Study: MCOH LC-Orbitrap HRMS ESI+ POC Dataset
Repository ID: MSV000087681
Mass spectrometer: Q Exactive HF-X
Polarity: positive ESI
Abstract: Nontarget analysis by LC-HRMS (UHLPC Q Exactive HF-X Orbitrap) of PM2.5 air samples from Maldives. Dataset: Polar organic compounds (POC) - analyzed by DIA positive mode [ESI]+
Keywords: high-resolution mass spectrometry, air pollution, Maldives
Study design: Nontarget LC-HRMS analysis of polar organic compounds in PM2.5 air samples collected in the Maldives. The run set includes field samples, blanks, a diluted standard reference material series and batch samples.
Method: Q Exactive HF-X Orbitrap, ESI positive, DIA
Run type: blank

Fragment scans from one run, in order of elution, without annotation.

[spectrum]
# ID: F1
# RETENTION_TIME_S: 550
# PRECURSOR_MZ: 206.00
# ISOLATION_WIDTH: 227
peak  Mass  Intensity
1  167.056  84
2  107.087  46
3  101.118  63
4  100.116  999
5  98.988  258
6  95.054  79
7  93.074  62
8  91.060  90
9  83.093  105
10  81.077  65
11  65.039  43
12  59.061  92
13  57.070  54
14  55.055  215

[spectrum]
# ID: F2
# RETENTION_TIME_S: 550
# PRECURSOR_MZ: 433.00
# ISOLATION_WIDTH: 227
peak  Mass  Intensity
1  210.149  82
2  182.154  191
3  111.044  146
4  110.060  41
5  101.118  72
6  100.116  999
7  100.079  140
8  98.100  60
9  83.093  328
10  83.057  98
11  82.073  144
12  57.070  50
13  55.055  998

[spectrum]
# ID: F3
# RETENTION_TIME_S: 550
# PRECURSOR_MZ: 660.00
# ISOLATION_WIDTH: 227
peak  Mass  Intensity
1  635.399  148
2  614.421  262
3  613.417  735
4  453.344  109
5  210.149  270
6  182.190  247
7  182.154  869
8  128.071  165
9  111.044  272
10  100.116  999
11  100.079  152
12  89.066  127
13  83.093  240
14  55.055  222

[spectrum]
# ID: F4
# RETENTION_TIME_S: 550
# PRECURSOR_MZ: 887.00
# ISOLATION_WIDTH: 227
peak  Mass  Intensity
1  829.519  185
2  828.517  512
3  779.620  490
4  778.617  875
5  210.149  594
6  209.165  320
7  182.191  263
8  182.154  169
9  114.893  397
10  112.896  999
11  100.116  598
12  96.925  356
13  89.066  637
14  87.050  270

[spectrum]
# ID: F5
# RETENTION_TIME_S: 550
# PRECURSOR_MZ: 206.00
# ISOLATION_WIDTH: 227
peak  Mass  Intensity
1  167.056  95
2  107.087  53
3  101.118  66
4  100.116  999
5  98.988  301
6  95.054  77
7  93.074  52
8  91.059  83
9  83.093  97
10  81.077  77
11  65.039  52
12  59.061  100
13  57.070  54
14  55.055  225

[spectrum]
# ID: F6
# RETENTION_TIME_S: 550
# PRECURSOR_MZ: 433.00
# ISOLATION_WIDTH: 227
peak  Mass  Intensity
1  210.149  72
2  182.154  179
3  111.044  143
4  110.060  40
5  101.118  63
6  100.116  953
7  100.079  124
8  98.100  64
9  83.093  328
10  83.057  95
11  82.073  146
12  57.070  49
13  55.055  999

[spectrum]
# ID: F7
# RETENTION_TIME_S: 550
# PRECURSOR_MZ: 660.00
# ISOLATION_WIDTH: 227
peak  Mass  Intensity
1  635.399  118
2  614.421  223
3  613.417  618
4  453.344  101
5  210.149  250
6  182.190  230
7  182.154  794
8  128.071  150
9  111.044  267
10  100.116  999
11  100.079  156
12  89.066  131
13  83.093  237
14  55.055  241

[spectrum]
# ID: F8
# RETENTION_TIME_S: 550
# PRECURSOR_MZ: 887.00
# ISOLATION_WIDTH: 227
peak  Mass  Intensity
1  828.516  438
2  779.620  409
3  778.617  821
4  210.149  658
5  209.165  365
6  182.191  219
7  182.154  198
8  128.954  192
9  114.893  400
10  112.896  999
11  100.116  610
12  96.925  316
13  89.066  639
14  87.050  300

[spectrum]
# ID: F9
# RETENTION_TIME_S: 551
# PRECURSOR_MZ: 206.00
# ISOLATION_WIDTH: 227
peak  Mass  Intensity
1  167.056  99
2  107.087  54
3  101.118  69
4  100.116  999
5  98.988  398
6  95.053  69
7  91.059  93
8  83.093  95
9  81.077  82
10  79.059  53
11  65.039  56
12  59.061  100
13  57.070  59
14  55.055  240

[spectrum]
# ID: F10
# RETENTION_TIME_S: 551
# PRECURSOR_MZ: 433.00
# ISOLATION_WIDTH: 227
peak  Mass  Intensity
1  210.149  85
2  182.154  185
3  111.044  151
4  110.060  43
5  101.118  59
6  100.116  999
7  100.079  137
8  98.100  61
9  83.093  329
10  83.057  91
11  82.073  138
12  57.070  51
13  56.058  42
14  55.055  985

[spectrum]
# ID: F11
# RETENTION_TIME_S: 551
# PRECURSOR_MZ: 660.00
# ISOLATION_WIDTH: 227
peak  Mass  Intensity
1  635.399  132
2  614.421  236
3  613.417  658
4  569.475  104
5  210.149  249
6  182.190  252
7  182.154  796
8  128.071  148
9  111.044  262
10  100.116  999
11  100.079  147
12  89.066  129
13  83.093  229
14  55.055  226

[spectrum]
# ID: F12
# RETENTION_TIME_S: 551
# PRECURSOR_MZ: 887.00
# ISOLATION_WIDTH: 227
peak  Mass  Intensity
1  829.519  195
2  828.517  487
3  779.620  302
4  778.617  632
5  210.149  670
6  209.165  368
7  182.191  204
8  128.954  207
9  114.893  376
10  112.896  999
11  100.116  567
12  96.925  374
13  89.066  754
14  87.050  339
